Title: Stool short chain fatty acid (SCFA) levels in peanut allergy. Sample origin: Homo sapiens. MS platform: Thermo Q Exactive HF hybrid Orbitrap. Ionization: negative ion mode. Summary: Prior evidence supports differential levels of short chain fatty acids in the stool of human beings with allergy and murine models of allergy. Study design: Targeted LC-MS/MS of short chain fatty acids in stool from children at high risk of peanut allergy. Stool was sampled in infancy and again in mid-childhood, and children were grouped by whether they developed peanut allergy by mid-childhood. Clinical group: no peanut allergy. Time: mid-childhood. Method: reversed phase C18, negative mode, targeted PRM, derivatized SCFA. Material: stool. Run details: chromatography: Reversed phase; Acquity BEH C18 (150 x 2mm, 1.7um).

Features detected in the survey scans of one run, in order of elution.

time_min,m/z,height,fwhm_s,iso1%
6.81,359.8719,5.7e3,6,-
6.83,233.0682,2.6e4,2,-
6.83,208.8371,7.3e3,4,-
6.83,235.8632,1.6e4,4,-
6.83,280.0945,1.5e4,3,-
6.83,170.8703,7.0e3,19,-
6.83,160.9822,6.9e3,12,-
6.83,303.0278,6.7e3,2,-
6.83,153.0162,5.6e3,5,-
6.84,279.0740,1.7e4,2,-
6.84,203.0136,7.7e3,26,-
6.84,169.0492,6.8e3,6,-
6.84,213.0475,2.9e4,2,-
6.84,236.7591,1.1e4,3,-
6.84,333.9387,7.6e3,62,-
6.84,161.9130,5.9e3,29,-
6.85,240.9289,1.4e4,33,-
6.85,151.0394,1.4e4,2,-
6.85,271.0017,1.2e4,4,-
6.85,253.0109,1.2e4,13,-
6.85,187.0384,1.1e4,11,-
6.85,341.0899,9.4e3,3,-
6.85,249.0196,8.8e3,63,-
6.85,283.0216,8.1e3,27,-
6.85,334.1417,6.8e3,2,-
6.85,257.9194,6.7e3,21,-
6.85,283.0016,7.3e3,10,-
6.85,337.8896,6.9e3,11,-
6.85,207.9845,7.9e3,7,-
6.85,363.8701,6.8e3,3,-
6.86,286.9966,1.5e4,6,-
6.86,166.9263,1.5e4,2,-
6.86,287.0330,1.1e4,4,-
6.86,159.1020,9.0e3,3,-
6.87,317.0071,1.9e4,8,-
6.87,265.9513,1.2e4,27,-
6.87,306.9973,1.1e4,2,-
6.87,367.0041,8.8e3,11,-
6.87,235.9906,2.0e4,17,-
6.87,287.9063,1.7e4,67,-
6.88,297.1369,2.5e4,4,-
6.88,282.0955,2.4e4,4,-
6.88,269.0059,2.2e4,7,-
6.88,196.9468,1.3e4,12,-
6.88,441.1071,1.2e4,2,-
6.88,173.0026,1.1e4,2,-
6.89,484.1239,2.8e4,5,-
6.89,293.0308,1.5e4,4,-
6.89,251.1491,1.5e4,4,-
6.89,388.0120,1.5e4,5,-
6.89,494.0023,1.5e4,2,-
6.89,462.1874,1.4e4,4,-
6.89,409.1006,1.4e4,2,-
6.89,362.8764,1.3e4,135,-
6.89,252.0752,2.8e4,4,-
6.89,153.0521,2.5e4,4,-
6.89,296.0892,1.9e4,2,-
6.89,321.0321,1.8e4,4,-
6.89,169.0915,1.7e4,5,-
6.89,250.8878,1.7e4,7,-
6.89,331.0230,1.5e4,9,-
6.89,251.0078,1.4e4,2,-
6.89,391.1104,1.2e4,3,-
6.89,356.0322,1.2e4,3,-
6.90,415.9863,2.5e4,3,-
6.90,224.9993,2.3e4,21,-
6.90,349.9955,1.9e4,3,-
6.90,239.0149,1.8e4,7,-
6.90,341.1269,1.5e4,4,-
6.90,258.1037,2.9e4,4,-
6.90,461.1778,2.6e4,3,-
6.90,271.0216,2.0e4,3,-
6.90,274.9967,1.9e4,7,-
6.90,184.9181,1.9e4,7,-
6.90,272.9810,1.8e4,4,-
6.90,349.0135,1.7e4,6,-
6.90,254.9901,1.5e4,9,-
6.90,196.8851,1.4e4,8,-
6.90,483.1321,1.4e4,4,-
6.91,228.9086,2.7e4,3,-
6.91,305.0011,2.4e4,5,-
6.91,193.0088,2.4e4,5,-
6.91,322.0224,2.1e4,4,-
6.91,416.1334,1.8e4,2,-
6.91,277.0973,2.6e4,5,-
6.91,190.8881,2.4e4,75,-
6.91,250.9953,1.9e4,29,-
6.92,235.8628,1.7e4,3,-
6.92,173.0226,1.4e4,15,-
6.92,342.9669,9.2e3,4,-
6.92,211.0917,2.4e4,4,-
6.92,185.0063,1.2e4,4,-
6.93,305.9719,1.8e4,3,-
6.93,164.9283,1.4e4,2,-
6.93,159.9812,1.1e4,63,-
6.93,163.9408,1.7e4,19,-
6.93,460.1589,1.6e4,3,-
6.93,190.9470,1.4e4,2,-
6.93,308.9890,1.3e4,2,-
6.93,325.9017,1.1e4,4,-
